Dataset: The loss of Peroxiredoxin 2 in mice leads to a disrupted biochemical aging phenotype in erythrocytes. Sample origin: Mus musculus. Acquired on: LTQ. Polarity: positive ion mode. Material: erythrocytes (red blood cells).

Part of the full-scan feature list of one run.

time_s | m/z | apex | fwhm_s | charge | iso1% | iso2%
305 | 424.4 | 6.4e4 | 2 | - | - | -
305 | 286.1 | 5.9e4 | 3 | - | - | -
305 | 285.2 | 5.6e4 | 2 | - | - | -
305 | 453.4 | 4.0e4 | 4 | - | - | -
305 | 695.6 | 3.5e4 | 2 | - | - | -
305 | 287.1 | 2.9e4 | 7 | - | - | -
305 | 294.3 | 2.9e4 | 8 | - | - | -
305 | 721.1 | 2.6e4 | 3 | - | - | -
305 | 720.0 | 2.5e4 | 4 | - | - | -
305 | 374.3 | 2.5e4 | 4 | - | - | -
305 | 548.4 | 2.4e4 | 8 | - | - | -
305 | 831.6 | 1.9e4 | 6 | - | - | -
305 | 698.2 | 1.9e4 | 3 | - | - | -
305 | 657.4 | 1.7e4 | 3 | - | - | -
305 | 731.1 | 1.6e4 | 3 | - | - | -
305 | 837.1 | 1.6e4 | 3 | - | - | -
305 | 710.3 | 1.4e4 | 7 | - | - | -
305 | 714.2 | 1.4e4 | 4 | - | - | -
305 | 471.4 | 1.1e4 | 13 | - | - | -
305 | 624.8 | 1.1e4 | 4 | - | - | -
305 | 625.6 | 1.1e4 | 4 | - | - | -
305 | 905.8 | 1.0e4 | 2 | - | - | -
305 | 706.0 | 1.0e4 | 6 | - | - | -
305 | 415.3 | 5.9e4 | 4 | - | - | -
305 | 447.2 | 4.0e4 | 1 | - | - | -
305 | 445.5 | 4.0e4 | 2 | - | - | -
305 | 517.3 | 2.8e4 | 4 | - | - | -
305 | 524.4 | 2.2e4 | 3 | - | - | -
305 | 518.1 | 2.0e4 | 7 | - | - | -
305 | 824.4 | 1.9e4 | 3 | - | - | -
305 | 581.4 | 1.5e4 | 10 | - | - | -
305 | 535.7 | 1.5e4 | 2 | - | - | -
305 | 867.9 | 1.3e4 | 3 | - | - | -
305 | 707.1 | 1.0e4 | 6 | - | - | -
305 | 386.5 | 9.6e3 | 3 | - | - | -
306 | 460.2 | 4.8e4 | 3 | - | - | -
306 | 528.2 | 4.2e4 | 3 | - | - | -
306 | 852.7 | 3.4e4 | 4 | 1 | 41 | -
306 | 755.8 | 3.4e4 | 1 | 1 | 74 | -
306 | 855.6 | 3.3e4 | 1 | - | - | -
306 | 848.5 | 3.0e4 | 3 | 1 | 75 | -
306 | 461.2 | 2.6e4 | 3 | - | - | -
306 | 370.2 | 1.9e4 | 7 | - | - | -
306 | 815.4 | 1.7e4 | 3 | - | - | -
306 | 488.2 | 1.6e4 | 2 | - | - | -
306 | 521.2 | 1.3e4 | 4 | - | - | -
306 | 652.3 | 1.3e4 | 6 | - | - | -
306 | 702.8 | 1.2e4 | 3 | - | - | -
306 | 638.7 | 9.6e3 | 4 | - | - | -
306 | 239.2 | 6.4e4 | 5 | - | - | -
306 | 830.5 | 4.4e4 | 2 | - | - | -
306 | 586.2 | 3.0e4 | 3 | - | - | -
306 | 563.5 | 2.8e4 | 3 | - | - | -
306 | 575.4 | 2.7e4 | 2 | - | - | -
306 | 570.3 | 2.5e4 | 2 | - | - | -
306 | 544.2 | 2.0e4 | 2 | - | - | -
306 | 821.5 | 1.9e4 | 3 | - | - | -
306 | 786.8 | 1.7e4 | 3 | - | - | -
306 | 853.1 | 1.6e4 | 4 | - | - | -
306 | 450.5 | 1.4e4 | 3 | - | - | -
307 | 826.4 | 5.4e4 | 2 | - | - | -
307 | 810.2 | 3.8e4 | 2 | - | - | -
307 | 558.3 | 2.9e4 | 2 | - | - | -
307 | 496.0 | 2.4e4 | 5 | - | - | -
307 | 829.8 | 2.4e4 | 6 | - | - | -
307 | 614.0 | 2.4e4 | 2 | - | - | -
307 | 523.1 | 2.2e4 | 3 | - | - | -
307 | 408.7 | 2.1e4 | 4 | - | - | -
307 | 704.8 | 1.9e4 | 2 | - | - | -
307 | 282.1 | 1.9e4 | 12 | - | - | -
307 | 499.3 | 1.9e4 | 7 | - | - | -
307 | 577.4 | 1.8e4 | 10 | - | - | -
307 | 559.4 | 1.8e4 | 7 | - | - | -
307 | 620.5 | 1.7e4 | 5 | - | - | -
307 | 796.5 | 1.7e4 | 5 | - | - | -
307 | 710.9 | 1.6e4 | 5 | - | - | -
307 | 734.7 | 1.5e4 | 5 | - | - | -
307 | 585.2 | 1.3e4 | 4 | - | - | -
307 | 623.4 | 1.2e4 | 5 | - | - | -
307 | 569.2 | 1.1e4 | 6 | - | - | -
307 | 422.2 | 7.4e4 | 2 | - | - | -
307 | 423.3 | 6.7e4 | 2 | - | - | -
307 | 459.2 | 4.8e4 | 2 | - | - | -
307 | 440.2 | 4.8e4 | 5 | - | - | -
307 | 805.5 | 4.7e4 | 4 | - | - | -
307 | 335.4 | 2.9e4 | 2 | - | - | -
307 | 443.3 | 2.2e4 | 10 | - | - | -
307 | 588.2 | 1.0e4 | 3 | - | - | -
307 | 838.7 | 1.0e4 | 3 | - | - | -
307 | 399.2 | 6.1e4 | 3 | - | - | -
307 | 806.3 | 5.9e4 | 4 | 1 | 52 | -
307 | 273.2 | 4.8e4 | 5 | - | - | -
307 | 444.3 | 4.4e4 | 1 | - | - | -
307 | 802.6 | 2.5e4 | 5 | - | - | -
307 | 457.3 | 2.1e4 | 4 | - | - | -
307 | 550.7 | 2.0e4 | 4 | - | - | -
307 | 707.4 | 2.0e4 | 8 | - | - | -
307 | 784.5 | 1.7e4 | 3 | - | - | -
307 | 525.1 | 1.4e4 | 5 | - | - | -
308 | 435.4 | 7.1e4 | 6 | - | - | -
308 | 358.4 | 6.5e4 | 1 | - | - | -
308 | 835.2 | 4.1e4 | 3 | 1 | 57 | -
308 | 807.9 | 4.1e4 | 5 | - | - | -
308 | 619.5 | 4.0e4 | 4 | - | - | -
308 | 478.0 | 3.9e4 | 6 | - | - | -
308 | 658.3 | 3.0e4 | 3 | - | - | -
308 | 635.4 | 2.4e4 | 5 | - | - | -
308 | 407.1 | 2.3e4 | 5 | - | - | -
308 | 631.4 | 1.6e4 | 5 | - | - | -
308 | 502.1 | 1.4e4 | 6 | - | - | -
308 | 505.3 | 7.1e4 | 2 | - | - | -
308 | 511.8 | 7.1e4 | 2 | - | - | -
308 | 299.2 | 6.9e4 | 3 | - | - | -
308 | 656.8 | 4.9e4 | 3 | - | - | -
308 | 373.3 | 4.3e4 | 2 | - | - | -
308 | 663.6 | 4.0e4 | 4 | - | - | -
308 | 610.2 | 3.9e4 | 4 | 1 | 39 | -
308 | 664.6 | 3.7e4 | 2 | 1 | 36 | -
308 | 333.2 | 3.6e4 | 3 | - | - | -
308 | 651.2 | 3.5e4 | 7 | - | - | -
308 | 834.7 | 3.2e4 | 4 | - | - | -
308 | 309.3 | 2.9e4 | 3 | - | - | -
308 | 748.0 | 2.8e4 | 2 | - | - | -
308 | 481.3 | 2.4e4 | 5 | - | - | -
308 | 552.5 | 2.4e4 | 2 | - | - | -
308 | 604.8 | 2.2e4 | 3 | - | - | -
308 | 520.5 | 2.2e4 | 3 | - | - | -
308 | 580.4 | 2.1e4 | 3 | - | - | -
308 | 691.5 | 2.0e4 | 3 | 1 | 61 | -
308 | 859.9 | 1.8e4 | 7 | - | - | -
308 | 636.4 | 1.8e4 | 3 | - | - | -
308 | 859.0 | 1.7e4 | 5 | - | - | -
308 | 655.7 | 1.7e4 | 2 | - | - | -
308 | 816.5 | 1.2e4 | 2 | - | - | -
308 | 775.3 | 1.1e4 | 3 | - | - | -
308 | 832.4 | 1.1e4 | 2 | - | - | -
309 | 410.4 | 6.1e4 | 4 | - | - | -
309 | 684.9 | 5.8e4 | 2 | - | - | -
309 | 685.8 | 4.7e4 | 2 | - | - | -
309 | 812.4 | 4.0e4 | 3 | - | - | -
309 | 801.5 | 3.9e4 | 4 | - | - | -
309 | 221.2 | 3.7e4 | 2 | - | - | -
309 | 388.3 | 3.7e4 | 2 | - | - | -
309 | 655.2 | 3.6e4 | 3 | - | - | -
309 | 684.2 | 3.4e4 | 3 | - | - | -
309 | 504.3 | 3.3e4 | 2 | - | - | -
309 | 564.5 | 3.1e4 | 5 | 1 | 48 | -
309 | 649.6 | 2.9e4 | 10 | - | - | -
309 | 365.4 | 2.9e4 | 4 | - | - | -
309 | 308.2 | 2.6e4 | 5 | - | - | -
309 | 370.3 | 2.4e4 | 7 | - | - | -
309 | 610.0 | 2.4e4 | 4 | 1 | 64 | -
309 | 544.6 | 2.2e4 | 3 | - | - | -
309 | 681.5 | 2.0e4 | 3 | - | - | -
309 | 753.5 | 1.5e4 | 2 | - | - | -
309 | 776.2 | 1.3e4 | 4 | - | - | -
309 | 507.7 | 1.2e4 | 4 | - | - | -
309 | 113.2 | 1.1e4 | 7 | - | - | -
309 | 258.1 | 4.2e4 | 3 | - | - | -
309 | 306.2 | 3.8e4 | 2 | - | - | -
309 | 257.2 | 3.5e4 | 4 | - | - | -
309 | 271.2 | 3.5e4 | 4 | - | - | -
309 | 274.2 | 2.8e4 | 4 | - | - | -
309 | 464.2 | 2.6e4 | 4 | - | - | -
309 | 534.3 | 2.5e4 | 3 | - | - | -
309 | 238.2 | 2.4e4 | 3 | - | - | -
309 | 616.3 | 2.3e4 | 3 | - | - | -
309 | 379.3 | 2.2e4 | 7 | - | - | -
309 | 797.7 | 2.0e4 | 4 | - | - | -
309 | 482.3 | 2.0e4 | 2 | - | - | -
309 | 660.1 | 1.6e4 | 6 | - | - | -
309 | 654.1 | 1.6e4 | 4 | - | - | -
309 | 525.5 | 1.5e4 | 2 | - | - | -
309 | 473.5 | 1.3e4 | 7 | - | - | -
309 | 536.5 | 6.7e4 | 3 | - | - | -
309 | 537.6 | 6.2e4 | 2 | - | - | -
309 | 392.1 | 5.4e4 | 5 | - | - | -
309 | 364.1 | 5.3e4 | 2 | - | - | -
309 | 409.2 | 5.2e4 | 5 | - | - | -
309 | 672.5 | 5.1e4 | 3 | 1 | 35 | -
309 | 328.2 | 5.0e4 | 2 | - | - | -
309 | 449.5 | 4.2e4 | 7 | - | - | -
309 | 335.2 | 3.9e4 | 3 | - | - | -
309 | 809.0 | 3.5e4 | 4 | - | - | -
309 | 287.3 | 3.2e4 | 3 | - | - | -
309 | 519.3 | 2.7e4 | 3 | - | - | -
309 | 618.6 | 2.2e4 | 2 | - | - | -
309 | 486.4 | 2.1e4 | 3 | - | - | -
309 | 491.5 | 2.1e4 | 2 | - | - | -
309 | 829.0 | 2.0e4 | 3 | - | - | -
309 | 678.9 | 1.9e4 | 2 | - | - | -
309 | 554.3 | 1.9e4 | 4 | - | - | -
309 | 534.5 | 1.9e4 | 10 | - | - | -
309 | 527.3 | 1.7e4 | 7 | - | - | -
309 | 589.1 | 1.4e4 | 4 | - | - | -
309 | 607.4 | 1.4e4 | 14 | - | - | -
309 | 471.2 | 1.4e4 | 5 | - | - | -
309 | 560.4 | 1.3e4 | 2 | - | - | -
309 | 587.3 | 1.1e4 | 5 | - | - | -
309 | 604.0 | 1.1e4 | 5 | - | - | -
